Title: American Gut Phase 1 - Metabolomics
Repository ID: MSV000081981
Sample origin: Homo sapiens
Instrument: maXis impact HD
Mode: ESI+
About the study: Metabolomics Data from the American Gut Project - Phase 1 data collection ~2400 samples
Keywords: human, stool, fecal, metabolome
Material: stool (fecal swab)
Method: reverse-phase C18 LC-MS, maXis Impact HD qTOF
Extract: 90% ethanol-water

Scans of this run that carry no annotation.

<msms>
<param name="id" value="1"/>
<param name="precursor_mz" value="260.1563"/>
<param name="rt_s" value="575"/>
<moz>117.0543 130.0651 147.0681 159.0708 162.0423 174.0586 175.0603 189.0698 190.0786 216.0938 243.2022 258.1475</moz>
<i>22.9 32.4 21.9 19.1 21.9 18.1 100.0 19.1 23.8 23.8 22.9 18.1</i>
</msms>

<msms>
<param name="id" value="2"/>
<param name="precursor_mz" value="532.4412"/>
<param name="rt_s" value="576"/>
<moz>87.0375 95.0822 98.9860 138.0540 147.0814 165.0920 195.1008 207.0999 208.1012 209.1051 249.1080 344.2089 352.3523 475.3342 518.4969 530.4572 530.5045 532.4412</moz>
<i>10.2 9.6 8.9 9.6 18.5 45.5 8.6 100.0 15.3 9.9 30.2 8.6 9.6 15.3 8.6 10.2 13.4 51.6</i>
</msms>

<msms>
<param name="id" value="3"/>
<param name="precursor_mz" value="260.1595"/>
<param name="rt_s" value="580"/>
<moz>146.0571 146.1811 147.0755 158.0556 159.0414 174.0560 175.0601 176.0670 188.0737 189.0687 191.0293 203.0832</moz>
<i>35.2 19.9 13.1 9.7 9.1 23.3 100.0 34.7 30.1 20.5 11.4 18.2</i>
</msms>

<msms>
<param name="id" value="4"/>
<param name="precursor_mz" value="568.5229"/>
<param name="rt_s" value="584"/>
<moz>95.0864 107.0805 132.0999 251.2334 266.2817 282.2772 283.2820 284.2976 309.3377 326.2696 327.3383 344.2776 534.5215 550.5067 552.5362 565.5264 565.5646 566.5475</moz>
<i>13.5 13.5 13.2 32.3 13.9 100.0 40.6 15.8 13.9 35.0 17.8 19.5 19.5 26.1 43.2 16.5 12.5 16.5</i>
</msms>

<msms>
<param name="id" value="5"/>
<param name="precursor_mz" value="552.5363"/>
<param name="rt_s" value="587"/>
<moz>87.0491 109.0987 133.0971 198.0387 204.8336 223.0470 252.2687 253.2690 266.8255 270.2802 282.2736 433.2281 460.3676 516.5034 517.5240 534.5204 550.6211 552.5306</moz>
<i>12.8 14.4 29.3 10.3 10.9 11.7 23.4 10.6 10.6 21.7 12.2 12.5 12.0 18.5 15.2 32.1 22.3 100.0</i>
</msms>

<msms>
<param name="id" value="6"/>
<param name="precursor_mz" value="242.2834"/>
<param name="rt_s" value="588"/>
<moz>184.8792 210.8224 242.2843</moz>
<i>2.0 2.6 100.0</i>
</msms>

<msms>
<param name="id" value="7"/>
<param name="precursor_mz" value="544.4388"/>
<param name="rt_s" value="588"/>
<moz>110.0700 116.0199 163.0722 165.0856 177.0878 189.0801 215.1063 222.0729 263.1060 278.1396 391.3200 401.2638 479.3254 480.3045 498.4204 524.4473 542.4477 544.4337</moz>
<i>4.6 5.6 5.2 5.6 5.6 5.0 4.6 5.8 5.4 8.8 5.2 6.4 11.8 5.2 6.4 4.8 6.2 100.0</i>
</msms>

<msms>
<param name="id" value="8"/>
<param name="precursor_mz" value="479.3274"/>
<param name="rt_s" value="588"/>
<moz>80.9714 98.9828 112.1032 117.0699 146.0748 149.0580 169.1089 177.1624 211.0841 237.2109 243.2846 267.1678 311.1404 325.1478 389.8147 431.3535 435.3506 479.3238</moz>
<i>5.4 50.8 5.2 7.5 5.2 5.2 5.9 5.7 5.4 7.9 7.7 6.8 8.6 5.0 5.9 7.9 11.3 100.0</i>
</msms>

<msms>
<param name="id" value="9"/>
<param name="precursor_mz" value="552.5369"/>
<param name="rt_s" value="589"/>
<moz>85.1154 119.0797 121.1017 156.1420 215.1353 252.2710 270.2807 280.2997 311.2618 312.3372 460.3605 505.3382 511.4051 517.5036 534.5212 535.5294 550.6169 552.5328</moz>
<i>12.2 14.8 11.3 11.0 10.7 12.8 32.5 11.0 11.0 11.9 13.9 14.5 13.0 17.1 79.2 23.8 21.2 100.0</i>
</msms>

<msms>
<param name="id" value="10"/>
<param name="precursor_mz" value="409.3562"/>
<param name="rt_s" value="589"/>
<moz>113.0588 131.0836 163.1434 174.1136 187.1194 188.1238 199.1228 200.1311 213.1257 223.1324 242.2838 243.2101 272.2460 394.3419 405.9279 407.2008 407.3729 409.3580</moz>
<i>5.0 3.7 4.3 6.3 26.8 9.9 14.3 9.7 7.0 4.2 10.1 6.3 5.0 3.3 3.0 3.1 4.2 100.0</i>
</msms>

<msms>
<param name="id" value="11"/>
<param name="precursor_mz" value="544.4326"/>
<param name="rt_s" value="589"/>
<moz>116.0729 132.0973 165.0907 176.0762 177.0888 217.1557 220.1359 232.1345 250.1097 278.1374 436.2694 479.3239 497.4556 541.2666 541.3333 541.4072 541.5302 544.4384</moz>
<i>7.0 4.6 15.4 5.2 5.4 4.6 4.6 12.2 8.3 17.2 4.8 6.4 5.4 5.0 11.2 9.8 7.7 100.0</i>
</msms>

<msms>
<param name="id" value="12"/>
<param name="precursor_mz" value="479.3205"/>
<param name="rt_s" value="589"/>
<moz>95.0842 98.9838 116.9949 124.9346 215.1422 242.2927 267.1744 268.1617 329.1469 352.3166 431.3553 435.3595 471.1199 477.2816 477.4136 479.3242</moz>
<i>4.7 100.0 5.1 4.0 3.8 8.0 6.1 5.1 6.5 3.8 3.4 5.1 3.4 4.0 5.9 79.3</i>
</msms>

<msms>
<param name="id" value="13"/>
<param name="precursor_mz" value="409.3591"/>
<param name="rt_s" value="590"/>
<moz>81.0696 95.0863 107.0876 174.0949 185.1095 186.1124 187.1211 188.1276 199.1169 205.1933 206.1978 217.1961 256.1993 322.0297 363.2763 394.3247 407.2266 409.3566</moz>
<i>3.2 2.5 3.2 2.4 6.4 11.3 15.6 3.3 2.4 2.6 3.4 2.6 2.5 2.9 2.7 6.5 4.1 100.0</i>
</msms>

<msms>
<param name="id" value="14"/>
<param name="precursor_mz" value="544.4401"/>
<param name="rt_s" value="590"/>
<moz>121.0989 136.0849 151.0712 165.0902 175.0792 189.0804 190.0870 214.1223 220.1291 232.1318 479.3350 498.4239 499.4230 500.4555 541.5349 542.3866 542.8000 544.4392</moz>
<i>5.7 5.5 12.5 10.4 7.0 11.3 5.5 6.6 5.9 8.5 11.0 16.8 7.4 5.5 15.5 7.6 7.6 100.0</i>
</msms>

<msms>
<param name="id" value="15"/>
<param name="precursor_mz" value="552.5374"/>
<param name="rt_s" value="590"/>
<moz>87.0424 177.1646 189.1609 242.1236 242.2459 252.2712 257.1920 270.2324 270.2771 271.2816 371.0976 460.3657 508.5223 534.5165 535.5213 536.5297 550.6159 552.5345</moz>
<i>12.7 8.4 8.9 8.4 8.6 14.8 8.4 8.1 18.1 11.1 8.9 9.7 9.7 44.5 44.2 9.4 14.3 100.0</i>
</msms>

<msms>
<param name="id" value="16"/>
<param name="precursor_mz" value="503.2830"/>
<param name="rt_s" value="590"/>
<moz>186.1873 190.1131 227.1881 237.1418 250.2008 313.1880 359.2162 427.2331 457.2797 458.1890 458.2727 484.3473 500.3539 500.3994 500.4865 501.3341 501.3843 503.2814</moz>
<i>6.8 12.5 6.6 6.1 5.7 6.6 10.2 5.0 17.2 5.9 5.9 5.0 5.9 5.2 8.4 5.4 5.0 100.0</i>
</msms>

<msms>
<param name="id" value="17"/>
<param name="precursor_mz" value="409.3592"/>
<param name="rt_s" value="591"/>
<moz>87.0448 172.0980 185.1069 185.2210 186.1154 187.1233 188.1221 190.1703 199.1234 199.1454 200.1209 213.1329 257.1961 273.2610 390.1967 393.2198 407.3309 409.3565</moz>
<i>2.1 2.9 4.7 2.4 1.9 11.2 2.1 2.7 4.6 2.8 1.9 2.7 2.0 2.8 2.6 2.4 2.2 100.0</i>
</msms>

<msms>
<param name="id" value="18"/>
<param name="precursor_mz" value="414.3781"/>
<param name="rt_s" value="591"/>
<moz>83.0506 95.0830 97.0662 109.0631 123.0765 125.0640 149.1257 159.1147 161.1296 241.1927 300.2157 341.2627 368.1543 371.1834 408.7676 411.3752 412.3655 414.3774</moz>
<i>8.5 10.2 8.5 12.8 14.1 11.1 13.4 11.5 10.8 10.2 10.2 8.5 11.8 10.8 9.2 8.9 15.4 100.0</i>
</msms>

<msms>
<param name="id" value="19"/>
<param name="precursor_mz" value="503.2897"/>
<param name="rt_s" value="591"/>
<moz>89.0609 165.0942 174.1045 369.3419 389.3036 399.2427 400.1466 457.2771 458.2765 499.4405 500.3441 500.5109 501.2834 501.3499 501.5191 503.2857</moz>
<i>6.3 5.2 3.4 4.5 5.3 3.6 2.5 12.5 8.0 4.9 4.1 3.4 3.1 7.7 2.5 100.0</i>
</msms>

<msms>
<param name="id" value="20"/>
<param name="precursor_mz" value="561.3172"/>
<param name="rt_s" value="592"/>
<moz>124.0851 125.0710 151.1162 165.0941 183.0639 191.1799 261.2294 282.2806 310.3025 431.3423 479.3272 515.3168 516.3276 546.5145 558.4434 559.3812 559.4661 559.5063</moz>
<i>34.6 8.1 7.9 14.4 10.8 7.3 9.4 17.1 11.5 7.9 8.4 31.0 9.2 8.4 10.0 100.0 9.7 15.5</i>
</msms>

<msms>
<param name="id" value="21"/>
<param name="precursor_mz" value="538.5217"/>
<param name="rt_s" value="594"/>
<moz>95.0825 115.0751 123.1196 177.1631 189.1643 211.1442 264.2672 265.2731 282.2769 283.2819 299.3083 311.2866 520.5067 521.5138 522.5161 535.4412 536.4249 538.5280</moz>
<i>14.1 9.5 17.1 9.5 10.0 11.7 100.0 29.3 65.0 12.2 12.5 11.9 55.6 11.7 11.4 20.1 15.7 18.7</i>
</msms>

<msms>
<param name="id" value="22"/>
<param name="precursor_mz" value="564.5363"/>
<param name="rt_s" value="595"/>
<moz>164.8608 165.0880 165.1292 207.1700 247.2401 264.2669 265.2714 282.2809 310.3051 327.3336 429.3677 516.3183 546.5231 547.5341 561.2269 561.3261 562.3210 562.5421</moz>
<i>7.8 14.6 7.6 7.4 12.2 100.0 12.8 30.7 25.9 7.6 16.3 7.8 82.2 21.7 11.3 72.2 25.0 8.5</i>
</msms>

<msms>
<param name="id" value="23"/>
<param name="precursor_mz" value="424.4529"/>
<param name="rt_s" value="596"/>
<moz>89.0569 123.0772 165.0892 191.1728 195.1224 203.1090 205.1933 221.1397 223.1135 237.1180 271.1674 303.1684 321.8520 379.3113 409.3820 422.2452 422.4708 424.4508</moz>
<i>5.7 3.0 3.5 4.0 4.3 4.0 3.2 3.2 12.5 5.9 3.8 3.3 2.8 10.0 3.5 6.0 3.7 100.0</i>
</msms>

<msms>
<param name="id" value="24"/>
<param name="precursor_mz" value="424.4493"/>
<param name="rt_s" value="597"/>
<moz>87.0471 118.0632 135.0620 172.1680 195.1200 200.1972 204.1297 205.1040 284.3026 377.0630 377.2017 422.2470 422.3456 422.3826 424.4518</moz>
<i>3.0 2.0 3.0 9.0 2.8 3.2 2.4 2.1 2.9 1.9 3.6 2.1 2.5 3.3 100.0</i>
</msms>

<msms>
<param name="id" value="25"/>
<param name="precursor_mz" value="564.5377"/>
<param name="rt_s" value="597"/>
<moz>137.0962 138.0428 165.0914 166.0927 175.1331 201.1237 247.2453 252.2687 264.2693 265.2712 282.2765 429.3699 546.5209 547.5299 561.3231 562.3125 562.3476 562.4001</moz>
<i>5.9 6.2 80.0 5.9 9.4 5.9 6.1 8.7 100.0 32.6 47.6 7.8 40.7 29.3 34.2 14.2 11.5 9.0</i>
</msms>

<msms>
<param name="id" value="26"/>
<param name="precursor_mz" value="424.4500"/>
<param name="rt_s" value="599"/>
<moz>89.0584 169.0990 172.1669 189.1501 195.1187 200.2001 201.1688 223.1125 246.2151 266.1859 278.2102 350.0958 379.3112 379.8448 407.3253 422.1069 422.2447 424.4516</moz>
<i>2.1 1.4 1.5 1.4 1.7 13.4 1.6 1.9 2.4 1.5 1.7 2.1 1.9 1.5 1.5 1.5 4.1 100.0</i>
</msms>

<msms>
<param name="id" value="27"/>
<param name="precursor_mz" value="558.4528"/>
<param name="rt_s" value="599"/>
<moz>87.0455 119.0796 124.0852 165.0888 185.0914 202.1323 203.1264 229.1180 246.1558 247.1539 258.2670 276.1657 299.1015 515.3152 525.2829 541.3487 556.3671 558.4577</moz>
<i>32.9 9.0 21.3 30.3 9.7 15.5 12.6 9.4 11.9 12.6 10.5 9.0 12.3 24.9 10.5 9.7 35.0 100.0</i>
</msms>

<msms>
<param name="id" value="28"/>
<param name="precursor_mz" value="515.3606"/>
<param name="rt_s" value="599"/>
<moz>102.0677 161.1149 228.2295 234.9975 256.0301 256.2649 283.2569 288.1984 411.2793 457.3492 469.4064 471.3704 498.4565 512.5186 513.3452 513.4114 513.5242 515.3544</moz>
<i>5.5 4.1 5.3 3.3 3.5 7.7 8.3 3.3 7.9 5.0 3.3 5.0 3.3 5.7 6.1 3.7 9.4 100.0</i>
</msms>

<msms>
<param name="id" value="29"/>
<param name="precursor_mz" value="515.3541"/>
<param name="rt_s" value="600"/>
<moz>196.1115 207.1130 238.8927 242.2461 257.2639 283.2815 415.1905 427.0134 461.3018 469.3196 471.2565 512.5230 513.3453 513.4373 513.5052 515.3516</moz>
<i>6.2 6.2 5.6 6.0 4.7 6.0 8.0 7.1 7.6 6.9 3.8 14.3 10.7 3.6 7.6 100.0</i>
</msms>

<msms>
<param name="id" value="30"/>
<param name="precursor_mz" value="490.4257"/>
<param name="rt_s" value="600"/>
<moz>89.0563 121.1015 161.0947 165.0903 207.1012 208.1007 413.3839 431.3853 446.3885 456.1832 473.4034 474.4044 475.3987 476.3624 487.3117 487.3607 487.4238 490.4294</moz>
<i>4.0 4.6 5.3 37.9 100.0 8.4 4.9 6.9 7.3 4.7 50.1 37.7 5.6 5.0 5.3 21.4 4.7 12.2</i>
</msms>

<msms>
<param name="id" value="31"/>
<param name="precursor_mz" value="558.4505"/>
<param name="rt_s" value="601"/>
<moz>87.0412 109.1021 124.0872 159.1187 163.0761 165.0834 171.1387 175.1476 201.0834 292.1425 293.1595 355.2884 443.2691 447.9115 500.4211 556.3582 556.4470 558.4523</moz>
<i>20.1 11.7 25.2 11.4 11.7 14.4 13.4 9.7 12.1 10.7 10.1 10.1 9.7 16.1 16.8 18.1 11.4 100.0</i>
</msms>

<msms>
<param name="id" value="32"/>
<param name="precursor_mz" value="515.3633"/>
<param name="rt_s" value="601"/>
<moz>88.0743 133.0647 256.2416 257.2614 272.2440 283.2638 284.3028 305.2494 412.2744 457.3440 458.3932 498.4575 512.4821 512.5126 513.2747 513.4086 513.5084 515.3578</moz>
<i>5.6 4.3 5.2 6.2 3.5 3.9 4.7 7.2 4.3 4.7 4.8 4.1 6.8 8.9 7.2 4.5 8.5 100.0</i>
</msms>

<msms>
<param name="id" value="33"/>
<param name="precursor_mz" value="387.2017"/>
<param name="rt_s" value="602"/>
<moz>111.0421 119.0859 147.1170 239.1430 341.1914 342.1885 385.2508 385.2912 385.3411</moz>
<i>27.8 50.6 32.9 29.1 84.8 27.8 100.0 51.9 68.4</i>
</msms>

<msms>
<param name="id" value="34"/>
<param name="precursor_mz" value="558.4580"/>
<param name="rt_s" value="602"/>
<moz>82.9471 87.0452 122.0701 124.0371 165.0883 166.0967 179.1003 203.1243 215.1062 217.1236 246.1501 457.2795 485.5013 515.3168 555.2593 555.4208 556.3613 556.4268</moz>
<i>66.3 68.6 37.2 36.1 100.0 50.0 33.7 34.9 32.6 58.2 79.1 55.8 32.6 47.7 52.3 55.8 86.1 66.3</i>
</msms>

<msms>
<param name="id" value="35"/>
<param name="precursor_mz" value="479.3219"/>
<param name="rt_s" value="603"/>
<moz>87.0415 98.9835 124.9374 137.1307 165.0481 177.0985 179.1105 233.9671 283.1736 299.1911 311.1321 352.8027 412.0989 476.3018 476.4232 477.2365 477.3044 479.3235</moz>
<i>9.4 37.5 5.6 6.2 7.1 5.9 8.3 8.0 9.7 7.7 9.4 13.3 6.8 6.2 13.9 6.8 9.7 100.0</i>
</msms>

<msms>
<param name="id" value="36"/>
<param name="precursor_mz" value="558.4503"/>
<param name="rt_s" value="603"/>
<moz>84.0468 87.0421 101.0709 124.0784 137.0950 165.0918 210.1204 319.2173 417.5017 472.4938 512.4526 518.9944 538.5063 555.3824 555.4320 556.3594 556.4083 558.4493</moz>
<i>4.8 9.6 6.0 6.3 5.3 15.9 4.8 7.3 5.3 5.0 4.8 4.7 4.7 4.7 6.8 6.3 6.5 100.0</i>
</msms>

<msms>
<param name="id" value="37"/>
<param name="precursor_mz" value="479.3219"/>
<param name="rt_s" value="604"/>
<moz>98.9834 124.9360 137.0625 142.9473 145.0981 149.1306 203.1278 252.1900 253.0518 311.1420 312.1475 317.2464 329.0437 435.3594 448.1906 476.2942 476.4448 479.3192</moz>
<i>7.6 4.7 4.7 4.0 4.3 4.5 3.8 3.4 4.7 3.8 5.1 3.8 3.6 14.4 7.0 4.2 4.7 100.0</i>
</msms>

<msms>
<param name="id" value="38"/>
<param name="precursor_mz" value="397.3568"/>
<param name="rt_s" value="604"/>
<moz>89.0590 173.1047 186.1267 187.1201 189.1258 199.1169 253.1383 264.1284 339.1310 339.2638 358.1893 370.2322 381.3239 383.3378 395.2049 395.3392 397.3577</moz>
<i>6.4 5.3 5.1 25.0 6.9 5.1 9.6 4.8 7.2 4.5 7.7 7.4 4.8 6.4 8.8 6.6 100.0</i>
</msms>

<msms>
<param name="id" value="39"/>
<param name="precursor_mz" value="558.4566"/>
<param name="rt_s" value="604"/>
<moz>87.0416 87.0575 124.0802 149.1321 162.0560 165.0906 177.0822 215.1816 222.0394 246.1465 311.3115 457.2885 493.0437 515.3362 555.3779 556.3602 556.3993 558.4522</moz>
<i>15.0 11.5 16.5 12.4 11.5 40.1 8.3 10.6 8.9 10.3 11.5 10.3 8.9 16.8 13.0 12.7 8.3 100.0</i>
</msms>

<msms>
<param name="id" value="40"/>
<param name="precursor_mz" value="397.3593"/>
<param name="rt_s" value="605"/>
<moz>82.9440 98.0097 137.0539 177.1115 186.1138 187.1191 188.1234 199.1204 299.1658 314.9661 319.0511 337.1224 377.2994 382.3435 383.3534 395.2226 395.3603 397.3583</moz>
<i>6.1 5.6 3.9 4.5 17.5 22.1 6.4 3.7 6.2 6.2 4.4 3.2 5.1 3.4 5.1 3.7 4.4 100.0</i>
</msms>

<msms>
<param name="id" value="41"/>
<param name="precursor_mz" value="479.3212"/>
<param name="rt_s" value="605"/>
<moz>98.9832 114.1359 271.1245 311.1391 342.1858 420.2316 435.3457 436.3584 473.0332 476.2779 477.2223 477.2560 477.2860 479.3217</moz>
<i>42.6 6.5 6.8 12.2 8.8 6.1 4.5 4.3 3.8 4.3 4.5 5.0 4.3 100.0</i>
</msms>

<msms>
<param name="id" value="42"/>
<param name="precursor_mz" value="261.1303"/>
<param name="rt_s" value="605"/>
<moz>119.0802 146.0588 147.0637 159.0692 162.0542 164.1018 175.0613 214.9923 215.1127 261.1320</moz>
<i>13.0 25.6 11.8 8.5 8.9 8.1 68.3 7.3 9.4 100.0</i>
</msms>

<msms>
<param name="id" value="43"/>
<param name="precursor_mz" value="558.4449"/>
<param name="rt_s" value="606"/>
<moz>79.9646 83.0899 87.0452 124.0850 165.0789 186.1374 190.0861 203.0863 215.1771 217.1222 271.2008 280.1573 292.1575 293.1620 515.3240 556.3735 556.4312 558.4470</moz>
<i>9.3 10.0 27.2 8.0 14.0 9.3 9.5 7.8 9.5 16.5 9.0 11.5 8.8 10.7 29.0 14.0 20.8 100.0</i>
</msms>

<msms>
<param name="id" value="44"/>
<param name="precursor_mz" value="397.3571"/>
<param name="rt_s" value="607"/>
<moz>133.1051 174.1143 184.1031 186.1106 187.1230 197.1069 199.0668 229.0727 347.3965 360.3199 382.3366 395.2263 395.3286 395.3766 395.4514 397.3584</moz>
<i>7.1 5.1 8.5 7.1 22.9 7.4 7.4 10.8 6.8 13.0 5.4 5.4 8.8 8.8 6.5 100.0</i>
</msms>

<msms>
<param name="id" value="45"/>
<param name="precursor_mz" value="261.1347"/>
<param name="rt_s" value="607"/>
<moz>133.1003 166.2071 166.9821 175.0613 176.0482 176.0696 188.0718 202.0899 261.1307</moz>
<i>8.5 12.1 11.4 51.6 8.9 14.2 23.9 6.4 100.0</i>
</msms>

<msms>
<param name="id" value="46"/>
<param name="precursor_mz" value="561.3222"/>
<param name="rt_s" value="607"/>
<moz>165.0914 174.1111 189.0900 229.1927 248.9273 282.2758 292.1597 310.2829 445.3615 481.8689 507.3827 513.4490 515.3196 558.4490 559.3896 559.4484 559.5208 561.3242</moz>
<i>31.1 5.9 7.3 7.7 6.8 9.0 7.3 8.4 6.2 6.2 6.4 10.6 11.5 83.3 82.4 43.6 17.4 100.0</i>
</msms>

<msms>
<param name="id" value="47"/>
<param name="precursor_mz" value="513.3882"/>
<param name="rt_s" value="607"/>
<moz>91.0644 132.0983 133.0826 147.0352 157.1204 176.9608 254.2497 267.1453 275.1075 283.1780 283.2585 453.3302 468.3615 510.4673 510.5051 511.3154 511.4295 513.3857</moz>
<i>9.7 7.9 12.1 18.3 12.4 8.6 7.6 8.3 8.3 12.1 7.6 11.0 17.9 9.7 8.6 16.9 20.3 100.0</i>
</msms>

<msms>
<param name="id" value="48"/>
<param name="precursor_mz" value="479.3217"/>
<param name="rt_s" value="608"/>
<moz>98.9803 413.3268 419.2227 431.3437 435.3589 439.0354 461.4163 461.4946 463.2490 476.4110 477.3130 477.4781 479.3227</moz>
<i>18.5 7.3 6.1 10.3 6.1 6.4 7.0 8.8 6.7 6.1 5.8 10.0 100.0</i>
</msms>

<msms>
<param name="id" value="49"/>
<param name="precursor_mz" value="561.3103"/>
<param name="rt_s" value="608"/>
<moz>93.0665 123.0384 164.0731 165.0894 168.1379 175.0727 177.0840 205.1575 246.1477 282.1676 430.3715 496.4449 533.3583 558.3876 558.4556 559.3834 559.4542 559.5148</moz>
<i>7.2 10.3 7.2 42.8 7.0 11.1 12.3 6.7 7.2 8.2 7.9 6.2 7.2 6.5 88.7 100.0 93.5 29.3</i>
</msms>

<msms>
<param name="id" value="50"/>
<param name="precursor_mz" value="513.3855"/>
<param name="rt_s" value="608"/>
<moz>117.0897 147.0400 228.2303 255.2520 256.2584 283.1575 283.2658 284.2989 335.1920 342.9669 411.2687 434.7047 465.3780 469.3251 510.4073 510.4691 511.4326 513.3873</moz>
<i>8.2 27.9 11.7 8.2 11.4 10.4 8.9 8.5 7.3 7.6 7.3 7.6 11.4 11.4 13.9 7.9 9.5 100.0</i>
</msms>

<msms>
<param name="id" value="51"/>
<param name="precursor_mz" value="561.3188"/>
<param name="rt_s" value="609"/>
<moz>124.0874 134.1199 149.1324 165.0888 180.1079 202.0833 204.8755 280.1525 292.1586 306.2919 515.3178 516.3155 550.1776 558.4521 559.3871 559.4613 559.5175 561.3258</moz>
<i>10.4 3.4 3.4 8.8 5.2 3.4 3.9 3.5 3.7 5.2 12.8 5.6 5.3 29.2 70.7 11.6 5.8 100.0</i>
</msms>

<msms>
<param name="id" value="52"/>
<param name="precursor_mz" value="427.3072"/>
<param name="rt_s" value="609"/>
<moz>159.1101 164.8715 165.0894 177.0911 203.0986 249.1438 261.0281 367.2902 374.3159 380.3874 425.1464 425.2892 427.3021</moz>
<i>8.3 7.6 33.2 8.3 10.0 11.6 9.6 10.0 6.6 7.3 5.6 7.3 100.0</i>
</msms>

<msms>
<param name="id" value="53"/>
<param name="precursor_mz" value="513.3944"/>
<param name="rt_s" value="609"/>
<moz>86.0944 89.0521 144.0816 147.0564 233.0181 240.1581 253.1457 256.2537 283.2577 428.2811 451.0401 495.3661 507.3957 510.4092 511.2626 511.3990 511.8505 513.3879</moz>
<i>14.6 15.5 16.5 18.9 13.1 13.6 16.0 16.0 20.4 16.5 15.5 14.6 18.4 14.6 15.5 35.0 20.9 100.0</i>
</msms>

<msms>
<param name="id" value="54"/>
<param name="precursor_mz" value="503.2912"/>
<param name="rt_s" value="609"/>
<moz>89.0457 107.9624 207.9535 281.1679 357.1937 405.3447 429.1536 431.3879 447.3293 455.1782 457.2826 458.2950 459.2827 473.4108 476.5671 500.4812 501.2783 501.3465</moz>
<i>37.1 40.3 40.3 48.4 32.3 59.6 59.6 35.5 41.9 41.9 95.1 35.5 38.7 38.7 56.4 40.3 54.8 100.0</i>
</msms>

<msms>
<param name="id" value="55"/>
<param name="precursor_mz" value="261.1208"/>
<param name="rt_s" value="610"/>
<moz>90.9740 146.0583 147.0679 161.0426 175.0605 176.0650 188.0684</moz>
<i>13.5 53.2 21.8 14.7 100.0 12.8 12.2</i>
</msms>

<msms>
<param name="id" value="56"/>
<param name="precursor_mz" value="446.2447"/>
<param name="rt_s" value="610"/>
<moz>85.0749 109.1020 121.1066 165.0881 283.1254 301.0996 399.2276 400.2451 407.0005 416.9480 443.2999 443.3431 444.2052 444.3330 446.2500</moz>
<i>17.2 23.2 16.6 11.3 22.5 22.5 33.8 18.5 17.9 13.9 38.4 16.6 16.6 51.0 100.0</i>
</msms>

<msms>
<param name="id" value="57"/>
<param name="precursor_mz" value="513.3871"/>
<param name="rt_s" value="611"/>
<moz>99.0785 106.9631 133.0203 150.1363 165.0919 179.1816 210.0950 233.1697 259.2402 283.1747 311.1333 354.0153 469.3104 510.4088 511.3333 511.3941 511.4497 513.3801</moz>
<i>24.5 37.7 43.4 23.6 27.4 25.5 32.1 28.3 21.7 35.8 24.5 21.7 56.6 39.6 28.3 24.5 22.6 100.0</i>
</msms>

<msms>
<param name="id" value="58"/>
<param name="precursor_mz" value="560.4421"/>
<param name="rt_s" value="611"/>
<moz>131.0829 132.0971 141.1644 144.0782 151.0749 161.1347 165.0897 171.1359 320.1406 342.2007 401.3730 429.3943 468.4917 493.2086 515.3209 557.3853 558.3852 558.4520</moz>
<i>8.9 8.1 6.5 14.9 12.5 6.8 100.0 6.8 10.6 7.3 10.3 7.3 6.8 11.1 18.4 10.0 8.7 92.1</i>
</msms>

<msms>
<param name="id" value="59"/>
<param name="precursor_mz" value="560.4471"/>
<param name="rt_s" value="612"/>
<moz>88.0506 144.0803 165.0893 166.0928 216.1089 302.0628 330.3267 401.3775 402.3862 429.3769 450.2475 513.4477 515.3060 528.8007 537.3426 557.3712 558.4556 560.4489</moz>
<i>9.4 17.2 100.0 15.8 9.0 7.3 9.2 9.2 10.6 26.4 7.1 12.0 9.7 8.7 7.1 22.4 98.1 44.6</i>
</msms>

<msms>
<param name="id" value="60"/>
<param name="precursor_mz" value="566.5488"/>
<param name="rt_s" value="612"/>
<moz>83.0869 85.0985 231.0501 266.2852 282.2770 284.2939 285.2970 286.3035 303.3106 309.3430 312.3148 430.3001 548.5404 549.5358 563.3335 563.3819 563.5264 566.5500</moz>
<i>10.1 12.6 7.3 11.0 26.1 35.1 10.7 12.6 9.6 17.1 10.4 8.4 44.4 19.9 15.2 9.6 11.0 100.0</i>
</msms>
